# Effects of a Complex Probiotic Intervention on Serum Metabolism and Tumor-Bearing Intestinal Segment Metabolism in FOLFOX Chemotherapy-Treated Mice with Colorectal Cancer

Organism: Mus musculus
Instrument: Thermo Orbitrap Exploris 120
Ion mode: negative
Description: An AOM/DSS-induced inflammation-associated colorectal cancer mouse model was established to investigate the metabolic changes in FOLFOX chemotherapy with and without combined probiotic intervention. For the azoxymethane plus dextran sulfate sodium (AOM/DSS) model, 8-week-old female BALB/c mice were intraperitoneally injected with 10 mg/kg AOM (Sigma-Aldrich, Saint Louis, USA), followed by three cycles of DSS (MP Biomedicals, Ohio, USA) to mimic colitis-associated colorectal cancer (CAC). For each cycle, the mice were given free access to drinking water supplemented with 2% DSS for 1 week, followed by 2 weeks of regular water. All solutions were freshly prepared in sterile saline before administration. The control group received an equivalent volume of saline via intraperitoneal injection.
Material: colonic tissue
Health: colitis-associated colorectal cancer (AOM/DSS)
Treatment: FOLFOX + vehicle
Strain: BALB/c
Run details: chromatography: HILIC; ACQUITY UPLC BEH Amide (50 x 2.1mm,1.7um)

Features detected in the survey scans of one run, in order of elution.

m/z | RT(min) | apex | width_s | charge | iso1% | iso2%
288.011 | 0.80 | 9.2e4 | 17 | - | - | -
437.073 | 0.80 | 8.3e4 | 3 | - | - | -
125.035 | 0.80 | 6.9e4 | 6 | - | - | -
135.945 | 0.80 | 6.5e4 | 21 | - | - | -
788.520 | 0.80 | 6.3e4 | 3 | - | - | -
424.132 | 0.81 | 2.5e5 | 5 | - | - | -
83.013 | 0.81 | 1.5e5 | 26 | - | - | -
212.017 | 0.81 | 9.7e4 | 8 | - | - | -
275.012 | 0.81 | 9.3e4 | 10 | - | - | -
194.990 | 0.81 | 8.4e4 | 15 | - | - | -
270.985 | 0.81 | 8.3e4 | 16 | - | - | -
290.986 | 0.81 | 7.9e4 | 15 | - | - | -
166.983 | 0.81 | 7.7e4 | 19 | - | - | -
80.965 | 0.81 | 7.3e4 | 20 | - | - | -
347.024 | 0.82 | 1.5e5 | 14 | - | - | -
395.243 | 0.82 | 7.1e4 | 8 | - | - | -
497.287 | 0.83 | 5.5e5 | 22 | - | - | -
508.274 | 0.83 | 3.3e5 | 6 | - | - | -
376.305 | 0.83 | 2.3e5 | 5 | - | - | -
183.102 | 0.83 | 9.5e4 | 6 | - | - | -
206.032 | 0.83 | 6.8e4 | 6 | - | - | -
210.043 | 0.84 | 2.6e5 | 5 | - | - | -
617.271 | 0.84 | 1.6e5 | 14 | 1 | 37 | -
288.928 | 0.84 | 1.2e5 | 21 | - | - | -
100.012 | 0.84 | 1.1e5 | 24 | - | - | -
311.139 | 0.84 | 9.5e4 | 3 | - | - | -
124.979 | 0.84 | 7.7e4 | 17 | - | - | -
417.051 | 0.85 | 5.7e5 | 3 | - | - | -
279.035 | 0.85 | 5.4e5 | 9 | - | - | -
433.025 | 0.85 | 4.3e5 | 3 | - | - | -
198.028 | 0.85 | 4.3e5 | 3 | - | - | -
518.002 | 0.85 | 3.0e5 | 3 | - | - | -
186.987 | 0.85 | 2.9e5 | 3 | - | - | -
675.296 | 0.85 | 2.3e5 | 5 | 1 | 37 | -
483.910 | 0.85 | 1.8e5 | 4 | - | - | -
673.282 | 0.85 | 1.8e5 | 5 | - | - | -
465.284 | 0.85 | 1.8e5 | 4 | - | - | -
495.271 | 0.85 | 1.8e5 | 24 | - | - | -
121.999 | 0.85 | 1.4e5 | 3 | - | - | -
393.028 | 0.85 | 1.4e5 | 3 | - | - | -
307.029 | 0.85 | 1.3e5 | 3 | - | - | -
114.934 | 0.85 | 1.2e5 | 27 | - | - | -
136.991 | 0.85 | 9.8e4 | 27 | - | - | -
331.053 | 0.85 | 9.0e4 | 8 | - | - | -
101.060 | 0.85 | 6.8e4 | 5 | - | - | -
139.982 | 0.85 | 6.3e4 | 15 | - | - | -
297.982 | 0.86 | 7.1e5 | 4 | - | - | -
297.073 | 0.86 | 6.3e5 | 24 | 1 | 19 | -
154.025 | 0.86 | 6.0e5 | 3 | - | - | -
382.959 | 0.86 | 4.6e5 | 4 | - | - | -
565.274 | 0.86 | 4.4e5 | 6 | 1 | 27 | -
568.248 | 0.86 | 4.4e5 | 7 | 1 | 26 | -
366.985 | 0.86 | 2.9e5 | 4 | - | - | -
415.178 | 0.86 | 2.5e5 | 11 | - | - | -
581.248 | 0.86 | 2.2e5 | 6 | 1 | 31 | -
398.933 | 0.86 | 2.2e5 | 4 | - | - | -
467.936 | 0.86 | 2.2e5 | 4 | - | - | -
295.007 | 0.86 | 9.8e4 | 3 | - | - | -
142.050 | 0.86 | 9.7e4 | 22 | - | - | -
270.046 | 0.86 | 9.6e4 | 13 | - | - | -
674.315 | 0.86 | 9.4e4 | 3 | - | - | -
593.272 | 0.86 | 7.8e4 | 7 | - | - | -
584.222 | 0.88 | 3.7e5 | 6 | 1 | 25 | -
481.256 | 0.88 | 3.4e5 | 6 | 1 | 25 | -
290.944 | 0.88 | 2.2e5 | 18 | - | - | -
315.001 | 0.88 | 1.9e5 | 22 | - | - | -
179.055 | 0.88 | 1.3e5 | 39 | - | - | -
669.200 | 0.88 | 9.6e4 | 6 | - | - | -
145.086 | 0.88 | 9.6e4 | 4 | - | - | -
505.254 | 0.88 | 6.8e4 | 3 | - | - | -
653.226 | 0.88 | 6.5e4 | 5 | - | - | -
255.011 | 0.89 | 1.7e5 | 20 | - | - | -
143.071 | 0.89 | 1.4e5 | 8 | - | - | -
271.075 | 0.89 | 1.1e5 | 3 | - | - | -
383.093 | 0.89 | 9.5e4 | 8 | - | - | -
267.072 | 0.89 | 8.4e4 | 19 | - | - | -
72.993 | 0.89 | 7.1e4 | 14 | - | - | -
469.256 | 0.90 | 8.6e4 | 6 | - | - | -
262.069 | 0.90 | 6.4e4 | 4 | - | - | -
323.087 | 0.91 | 4.7e5 | 5 | 1 | 14 | -
283.057 | 0.91 | 4.6e5 | 8 | - | - | -
317.098 | 0.91 | 3.7e5 | 3 | - | - | -
330.045 | 0.91 | 3.2e5 | 16 | - | - | -
293.053 | 0.91 | 3.2e5 | 3 | - | - | -
339.079 | 0.91 | 3.0e5 | 4 | - | - | -
355.054 | 0.91 | 1.4e5 | 4 | - | - | -
125.035 | 0.91 | 1.1e5 | 12 | - | - | -
221.154 | 0.91 | 6.5e4 | 11 | - | - | -
512.267 | 0.92 | 5.6e5 | 6 | 1 | 27 | -
179.038 | 0.92 | 1.7e5 | 22 | - | - | -
240.052 | 0.92 | 1.2e5 | 6 | - | - | -
337.122 | 0.92 | 1.2e5 | 6 | - | - | -
475.883 | 0.92 | 8.6e4 | 10 | - | - | -
560.860 | 0.92 | 8.4e4 | 8 | - | - | -
400.117 | 0.92 | 8.3e4 | 3 | - | - | -
199.021 | 0.93 | 1.8e5 | 20 | - | - | -
237.061 | 0.93 | 1.4e5 | 14 | - | - | -
157.994 | 0.93 | 1.3e5 | 19 | - | - | -
228.160 | 0.93 | 8.3e4 | 9 | - | - | -
167.009 | 0.93 | 6.8e4 | 12 | - | - | -
290.142 | 0.93 | 6.6e4 | 3 | - | - | -
205.028 | 0.94 | 3.1e5 | 19 | - | - | -
101.980 | 0.94 | 2.1e5 | 22 | - | - | -
265.056 | 0.94 | 1.2e5 | 12 | - | - | -
196.985 | 0.94 | 1.1e5 | 25 | - | - | -
145.050 | 0.94 | 1.0e5 | 8 | - | - | -
337.014 | 0.94 | 8.6e4 | 9 | - | - | -
337.235 | 0.94 | 6.9e4 | 10 | - | - | -
273.981 | 0.94 | 6.7e4 | 6 | - | - | -
181.011 | 0.96 | 1.5e5 | 20 | - | - | -
339.057 | 0.96 | 1.3e5 | 3 | - | - | -
222.963 | 0.96 | 1.3e5 | 18 | - | - | -
180.029 | 0.96 | 1.1e5 | 18 | - | - | -
175.024 | 0.96 | 1.0e5 | 26 | - | - | -
485.220 | 0.96 | 8.6e4 | 7 | - | - | -
335.038 | 0.96 | 7.6e4 | 10 | - | - | -
126.030 | 0.96 | 6.6e4 | 14 | - | - | -
270.934 | 0.96 | 6.6e4 | 9 | - | - | -
281.088 | 0.97 | 4.9e5 | 4 | - | - | -
240.035 | 0.97 | 4.4e5 | 15 | - | - | -
159.965 | 0.97 | 3.1e5 | 18 | - | - | -
171.102 | 0.97 | 2.5e5 | 8 | - | - | -
332.894 | 0.97 | 1.4e5 | 12 | - | - | -
241.031 | 0.97 | 1.2e5 | 12 | - | - | -
118.022 | 0.97 | 9.8e4 | 16 | - | - | -
368.082 | 0.97 | 9.4e4 | 10 | - | - | -
459.909 | 0.97 | 9.3e4 | 10 | - | - | -
351.055 | 0.97 | 9.0e4 | 10 | - | - | -
316.920 | 0.97 | 8.8e4 | 8 | - | - | -
248.071 | 0.97 | 8.7e4 | 5 | - | - | -
275.016 | 0.97 | 8.7e4 | 8 | - | - | -
214.996 | 0.97 | 7.6e4 | 5 | - | - | -
201.996 | 0.98 | 1.7e5 | 20 | - | - | -
259.043 | 0.98 | 1.4e5 | 10 | - | - | -
381.263 | 0.98 | 1.2e5 | 8 | - | - | -
164.937 | 0.98 | 1.1e5 | 14 | - | - | -
500.123 | 0.98 | 1.0e5 | 8 | - | - | -
263.076 | 0.98 | 9.6e4 | 8 | - | - | -
183.986 | 0.98 | 7.7e4 | 16 | - | - | -
204.953 | 0.98 | 7.2e4 | 16 | - | - | -
387.068 | 0.98 | 7.0e4 | 3 | - | - | -
302.947 | 0.98 | 6.7e4 | 7 | - | - | -
401.897 | 0.98 | 6.7e4 | 6 | - | - | -
199.960 | 0.98 | 6.6e4 | 9 | - | - | -
173.118 | 0.99 | 4.4e5 | 6 | - | - | -
328.033 | 0.99 | 4.4e5 | 6 | 1 | 16 | -
254.067 | 0.99 | 3.4e5 | 25 | - | - | -
437.127 | 0.99 | 1.2e5 | 6 | - | - | -
223.926 | 0.99 | 1.1e5 | 17 | - | - | -
105.019 | 0.99 | 9.3e4 | 14 | - | - | -
502.849 | 0.99 | 9.3e4 | 8 | - | - | -
352.988 | 0.99 | 6.8e4 | 10 | - | - | -
451.229 | 0.99 | 6.7e4 | 6 | - | - | -
398.024 | 0.99 | 6.7e4 | 8 | - | - | -
113.024 | 1.00 | 9.4e5 | 11 | - | - | -
85.029 | 1.00 | 4.6e5 | 26 | - | - | -
202.071 | 1.00 | 2.5e5 | 4 | - | - | -
265.066 | 1.00 | 1.4e5 | 3 | - | - | -
203.999 | 1.00 | 1.3e5 | 16 | - | - | -
201.905 | 1.00 | 1.0e5 | 11 | - | - | -
217.970 | 1.00 | 1.0e5 | 18 | - | - | -
236.104 | 1.00 | 9.0e4 | 19 | - | - | -
174.992 | 1.00 | 8.3e4 | 20 | - | - | -
160.033 | 1.00 | 7.6e4 | 7 | - | - | -
143.991 | 1.01 | 8.4e5 | 18 | - | - | -
244.896 | 1.01 | 3.5e5 | 9 | - | - | -
236.991 | 1.01 | 2.6e5 | 22 | - | - | -
207.953 | 1.01 | 2.4e5 | 21 | - | - | -
231.943 | 1.01 | 2.3e5 | 12 | - | - | -
417.871 | 1.01 | 2.3e5 | 11 | - | - | -
97.029 | 1.01 | 1.2e5 | 10 | - | - | -
247.917 | 1.01 | 9.6e4 | 10 | - | - | -
153.016 | 1.01 | 9.3e4 | 8 | - | - | -
127.014 | 1.01 | 9.0e4 | 17 | - | - | -
299.005 | 1.01 | 8.7e4 | 10 | - | - | -
249.025 | 1.01 | 8.4e4 | 17 | - | - | -
117.954 | 1.01 | 8.3e4 | 15 | - | - | -
550.770 | 1.01 | 7.7e4 | 8 | - | - | -
465.793 | 1.01 | 6.8e4 | 5 | - | - | -
293.062 | 1.01 | 6.3e4 | 8 | - | - | -
287.062 | 1.01 | 6.3e4 | 4 | - | - | -
619.774 | 1.01 | 6.2e4 | 4 | - | - | -
243.898 | 1.03 | 4.9e5 | 11 | - | - | -
225.926 | 1.03 | 3.2e5 | 14 | - | - | -
433.845 | 1.03 | 3.0e5 | 11 | - | - | -
219.977 | 1.03 | 2.5e5 | 18 | - | - | -
235.973 | 1.03 | 2.1e5 | 24 | - | - | -
449.819 | 1.03 | 2.1e5 | 12 | - | - | -
245.894 | 1.03 | 2.0e5 | 11 | - | - | -
534.796 | 1.03 | 1.7e5 | 10 | - | - | -
518.822 | 1.03 | 1.5e5 | 10 | - | - | -
139.026 | 1.03 | 1.1e5 | 24 | - | - | -
234.975 | 1.03 | 9.0e4 | 20 | - | - | -
364.842 | 1.03 | 7.9e4 | 8 | - | - | -
257.986 | 1.03 | 7.9e4 | 10 | - | - | -
148.970 | 1.03 | 7.5e4 | 12 | - | - | -
323.072 | 1.03 | 6.8e4 | 11 | - | - | -
353.232 | 1.04 | 4.9e5 | 8 | 1 | 24 | -
158.988 | 1.04 | 2.1e5 | 28 | - | - | -
161.913 | 1.04 | 2.0e5 | 21 | - | - | -
206.974 | 1.04 | 1.7e5 | 14 | - | - | -
514.323 | 1.04 | 1.2e5 | 5 | - | - | -
222.951 | 1.04 | 1.2e5 | 12 | - | - | -
348.868 | 1.04 | 1.2e5 | 10 | - | - | -
182.988 | 1.04 | 1.1e5 | 27 | - | - | -
471.240 | 1.04 | 9.4e4 | 8 | - | - | -
217.878 | 1.04 | 8.1e4 | 10 | - | - | -
283.028 | 1.04 | 7.4e4 | 11 | - | - | -
227.092 | 1.04 | 6.9e4 | 6 | - | - | -
283.255 | 1.04 | 6.8e4 | 5 | - | - | -
465.245 | 1.05 | 5.0e5 | 4 | 1 | 28 | -
481.219 | 1.05 | 3.3e5 | 4 | - | - | -
468.220 | 1.05 | 2.5e5 | 4 | 1 | 28 | -
484.194 | 1.05 | 2.2e5 | 4 | - | - | -
561.290 | 1.05 | 2.1e5 | 4 | - | - | -
391.284 | 1.05 | 2.1e5 | 5 | - | - | -
454.204 | 1.05 | 6.5e4 | 8 | - | - | -
366.133 | 1.06 | 2.6e5 | 6 | - | - | -
533.295 | 1.06 | 1.8e5 | 3 | - | - | -
382.039 | 1.06 | 1.4e5 | 3 | - | - | -
119.034 | 1.06 | 1.1e5 | 11 | - | - | -
406.826 | 1.06 | 1.1e5 | 5 | - | - | -
479.230 | 1.06 | 1.1e5 | 3 | - | - | -
171.040 | 1.06 | 1.0e5 | 10 | - | - | -
224.004 | 1.06 | 9.2e4 | 12 | - | - | -
316.034 | 1.06 | 8.0e4 | 16 | - | - | -
131.034 | 1.07 | 8.1e5 | 8 | - | - | -
385.015 | 1.07 | 4.9e5 | 4 | - | - | -
209.045 | 1.07 | 3.0e5 | 5 | - | - | -
132.946 | 1.07 | 2.5e5 | 4 | - | - | -
265.977 | 1.07 | 1.5e5 | 9 | - | - | -
160.935 | 1.07 | 1.4e5 | 22 | - | - | -
306.006 | 1.07 | 1.3e5 | 3 | - | - | -
206.020 | 1.07 | 9.6e4 | 24 | - | - | -
95.976 | 1.07 | 9.3e4 | 27 | - | - | -
116.972 | 1.08 | 7.5e5 | 4 | - | - | -
144.030 | 1.08 | 5.7e5 | 14 | - | - | -
212.040 | 1.08 | 4.4e5 | 7 | - | - | -
400.989 | 1.08 | 4.3e5 | 4 | - | - | -
441.201 | 1.08 | 3.2e5 | 4 | - | - | -
457.175 | 1.08 | 2.8e5 | 4 | - | - | -
118.969 | 1.08 | 2.4e5 | 4 | - | - | -
180.016 | 1.08 | 2.1e5 | 16 | - | - | -
192.958 | 1.08 | 1.7e5 | 3 | - | - | -
194.056 | 1.08 | 1.6e5 | 10 | - | - | -
186.983 | 1.08 | 1.6e5 | 4 | - | - | -
286.041 | 1.08 | 1.2e5 | 26 | - | - | -
413.162 | 1.08 | 9.7e4 | 6 | - | - | -
126.905 | 1.08 | 8.6e4 | 21 | - | - | -
357.996 | 1.09 | 8.7e5 | 3 | - | - | -
154.036 | 1.09 | 8.0e5 | 14 | - | - | -
259.022 | 1.09 | 6.9e5 | 4 | - | - | -
303.137 | 1.09 | 6.6e5 | 4 | 1 | 18 | -
432.222 | 1.09 | 6.4e5 | 12 | - | - | -
373.970 | 1.09 | 6.1e5 | 3 | - | - | -
135.894 | 1.09 | 5.9e5 | 6 | - | - | -
224.067 | 1.09 | 5.9e5 | 5 | - | - | -
223.996 | 1.09 | 4.1e5 | 3 | - | - | -
134.047 | 1.09 | 3.8e5 | 4 | - | - | -
137.917 | 1.09 | 3.7e5 | 3 | - | - | -
597.302 | 1.09 | 3.3e5 | 8 | 1 | 31 | -
171.888 | 1.09 | 3.2e5 | 3 | - | - | -
359.993 | 1.09 | 3.2e5 | 3 | - | - | -
258.054 | 1.09 | 2.8e5 | 5 | - | - | -
485.090 | 1.09 | 2.8e5 | 4 | - | - | -
261.054 | 1.09 | 2.6e5 | 4 | - | - | -
389.208 | 1.09 | 2.6e5 | 4 | - | - | -
375.968 | 1.09 | 2.6e5 | 3 | - | - | -
339.113 | 1.09 | 2.5e5 | 3 | - | - | -
340.079 | 1.09 | 2.5e5 | 3 | - | - | -
138.970 | 1.09 | 2.2e5 | 10 | - | - | -
243.027 | 1.09 | 2.2e5 | 4 | - | - | -
198.907 | 1.09 | 2.1e5 | 3 | - | - | -
248.034 | 1.09 | 2.0e5 | 37 | - | - | -
488.089 | 1.09 | 1.9e5 | 3 | - | - | -
182.949 | 1.09 | 1.7e5 | 3 | - | - | -
365.013 | 1.09 | 1.7e5 | 3 | - | - | -
176.981 | 1.09 | 1.5e5 | 5 | - | - | -
409.090 | 1.09 | 1.5e5 | 3 | - | - | -
293.053 | 1.09 | 1.4e5 | 4 | - | - | -
196.001 | 1.09 | 1.4e5 | 5 | - | - | -
197.042 | 1.09 | 1.3e5 | 3 | - | - | -
416.227 | 1.09 | 1.2e5 | 7 | - | - | -
214.012 | 1.09 | 1.1e5 | 5 | - | - | -
180.077 | 1.09 | 1.1e5 | 5 | - | - | -
245.092 | 1.09 | 1.0e5 | 3 | - | - | -
127.026 | 1.09 | 8.9e4 | 9 | - | - | -
168.913 | 1.09 | 8.6e4 | 3 | - | - | -
193.025 | 1.09 | 8.6e4 | 20 | - | - | -
296.101 | 1.09 | 8.4e4 | 3 | - | - | -
201.029 | 1.09 | 6.8e4 | 3 | - | - | -
236.092 | 1.11 | 8.5e5 | 4 | - | - | -
165.837 | 1.11 | 4.6e5 | 5 | - | - | -
163.840 | 1.11 | 4.4e5 | 5 | - | - | -
329.232 | 1.11 | 4.3e5 | 6 | - | - | -
168.857 | 1.11 | 3.2e5 | 3 | - | - | -
792.529 | 1.11 | 3.2e5 | 5 | 1 | 48 | -
321.094 | 1.11 | 3.1e5 | 4 | - | - | -
166.860 | 1.11 | 2.9e5 | 3 | - | - | -
427.260 | 1.11 | 2.8e5 | 3 | - | - | -
844.559 | 1.11 | 2.8e5 | 4 | - | - | -
152.883 | 1.11 | 2.8e5 | 3 | - | - | -
206.042 | 1.11 | 2.7e5 | 5 | - | - | -
365.209 | 1.11 | 2.7e5 | 3 | - | - | -
816.529 | 1.11 | 2.6e5 | 5 | 1 | 61 | -
255.035 | 1.11 | 2.6e5 | 9 | - | - | -
150.886 | 1.11 | 2.5e5 | 3 | - | - | -
182.834 | 1.11 | 2.4e5 | 3 | - | - | -
302.745 | 1.11 | 2.4e5 | 3 | 3 | 54 | -
300.748 | 1.11 | 2.3e5 | 3 | - | - | -
132.900 | 1.11 | 2.1e5 | 7 | - | - | -
820.558 | 1.11 | 2.0e5 | 6 | - | - | -
261.018 | 1.11 | 1.9e5 | 5 | - | - | -
173.885 | 1.11 | 1.9e5 | 3 | - | - | -
276.028 | 1.11 | 1.8e5 | 19 | - | - | -
768.530 | 1.11 | 1.8e5 | 4 | - | - | -
137.891 | 1.11 | 1.8e5 | 6 | - | - | -
130.957 | 1.11 | 1.6e5 | 4 | - | - | -
167.834 | 1.11 | 1.5e5 | 3 | - | - | -
111.031 | 1.11 | 1.4e5 | 16 | - | - | -
796.545 | 1.11 | 1.4e5 | 5 | - | - | -
231.008 | 1.11 | 1.3e5 | 3 | - | - | -
846.563 | 1.11 | 1.3e5 | 4 | - | - | -
387.192 | 1.11 | 1.3e5 | 3 | - | - | -
329.190 | 1.11 | 1.2e5 | 3 | - | - | -
198.026 | 1.11 | 1.1e5 | 7 | - | - | -
155.865 | 1.11 | 9.8e4 | 10 | - | - | -
367.209 | 1.11 | 9.3e4 | 8 | - | - | -
160.841 | 1.11 | 8.8e4 | 3 | - | - | -
286.057 | 1.11 | 7.9e4 | 15 | - | - | -
764.520 | 1.11 | 7.8e4 | 5 | - | - | -
367.044 | 1.12 | 4.0e5 | 3 | - | - | -
369.060 | 1.12 | 3.8e5 | 3 | - | - | -
794.544 | 1.12 | 3.7e5 | 4 | - | - | -
146.866 | 1.12 | 3.3e5 | 6 | - | - | -
144.869 | 1.12 | 2.6e5 | 6 | - | - | -
818.543 | 1.12 | 1.9e5 | 5 | - | - | -
257.067 | 1.12 | 1.6e5 | 5 | - | - | -
148.863 | 1.12 | 1.4e5 | 5 | - | - | -
465.098 | 1.13 | 3.3e5 | 4 | - | - | -
281.014 | 1.13 | 2.9e5 | 4 | - | - | -
153.868 | 1.13 | 1.3e5 | 25 | - | - | -
158.938 | 1.13 | 1.3e5 | 7 | - | - | -
98.966 | 1.13 | 9.0e4 | 3 | - | - | -
200.056 | 1.14 | 5.7e5 | 4 | - | - | -
110.024 | 1.14 | 1.7e5 | 4 | - | - | -
152.035 | 1.14 | 1.6e5 | 3 | - | - | -
1049.351 | 1.15 | 3.0e5 | 7 | - | - | -
1033.014 | 1.15 | 1.4e5 | 7 | - | - | -
1061.026 | 1.15 | 1.3e5 | 5 | 1 | 96 | -
846.348 | 1.15 | 1.1e5 | 3 | 3 | 119 | -
785.999 | 1.15 | 1.0e5 | 5 | - | - | -
587.328 | 1.15 | 9.3e4 | 5 | - | - | -
197.021 | 1.15 | 8.9e4 | 12 | - | - | -
1058.023 | 1.15 | 8.8e4 | 4 | - | - | -
836.006 | 1.16 | 6.0e5 | 7 | 1 | 72 | -
836.672 | 1.16 | 5.6e5 | 7 | 3 | 77 | -
693.333 | 1.16 | 4.8e5 | 5 | 1 | 17 | 110
97.965 | 1.16 | 3.5e5 | 6 | - | - | -
872.672 | 1.16 | 2.9e5 | 7 | 1 | 34 | 100
1015.345 | 1.16 | 2.7e5 | 5 | - | - | -
834.675 | 1.16 | 2.3e5 | 5 | 3 | 100 | -
330.479 | 1.16 | 2.2e5 | 6 | - | - | -
978.680 | 1.16 | 2.1e5 | 7 | - | - | -
500.320 | 1.16 | 2.1e5 | 6 | - | - | -
354.984 | 1.16 | 2.1e5 | 5 | - | - | -
801.337 | 1.16 | 2.0e5 | 4 | - | - | -
1048.685 | 1.16 | 2.0e5 | 5 | - | - | -
641.662 | 1.16 | 1.8e5 | 7 | - | - | -
301.981 | 1.16 | 1.8e5 | 6 | - | - | -
977.348 | 1.16 | 1.7e5 | 5 | - | - | -
871.341 | 1.16 | 1.7e5 | 6 | - | - | -
697.993 | 1.16 | 1.7e5 | 6 | - | - | -
927.673 | 1.16 | 1.7e5 | 6 | - | - | -
1035.012 | 1.16 | 1.5e5 | 5 | - | - | -
925.012 | 1.16 | 1.5e5 | 6 | - | - | -
1080.014 | 1.16 | 1.4e5 | 5 | - | - | -
408.986 | 1.16 | 1.4e5 | 5 | - | - | -
925.676 | 1.16 | 1.4e5 | 6 | - | - | -
731.331 | 1.16 | 1.4e5 | 5 | - | - | -
1032.347 | 1.16 | 1.4e5 | 6 | - | - | -
803.334 | 1.16 | 1.4e5 | 5 | - | - | -
621.997 | 1.16 | 1.4e5 | 3 | - | - | -
551.326 | 1.16 | 1.4e5 | 5 | - | - | -
876.001 | 1.16 | 1.4e5 | 6 | - | - | -
606.326 | 1.16 | 1.3e5 | 5 | - | - | -
552.657 | 1.16 | 1.3e5 | 6 | - | - | -
1158.022 | 1.16 | 1.2e5 | 7 | - | - | -
596.494 | 1.16 | 1.2e5 | 4 | - | - | -
331.478 | 1.16 | 1.2e5 | 5 | - | - | -
804.001 | 1.16 | 1.1e5 | 5 | - | - | -
1035.679 | 1.16 | 1.1e5 | 5 | - | - | -
819.004 | 1.16 | 1.1e5 | 5 | - | - | -
1025.512 | 1.16 | 1.1e5 | 4 | - | - | -
997.013 | 1.16 | 1.1e5 | 3 | - | - | -
426.987 | 1.16 | 1.1e5 | 5 | - | - | -
99.962 | 1.16 | 1.0e5 | 8 | - | - | -
597.492 | 1.16 | 1.0e5 | 4 | - | - | -
553.322 | 1.16 | 9.4e4 | 5 | - | - | -
870.677 | 1.16 | 9.4e4 | 7 | - | - | -
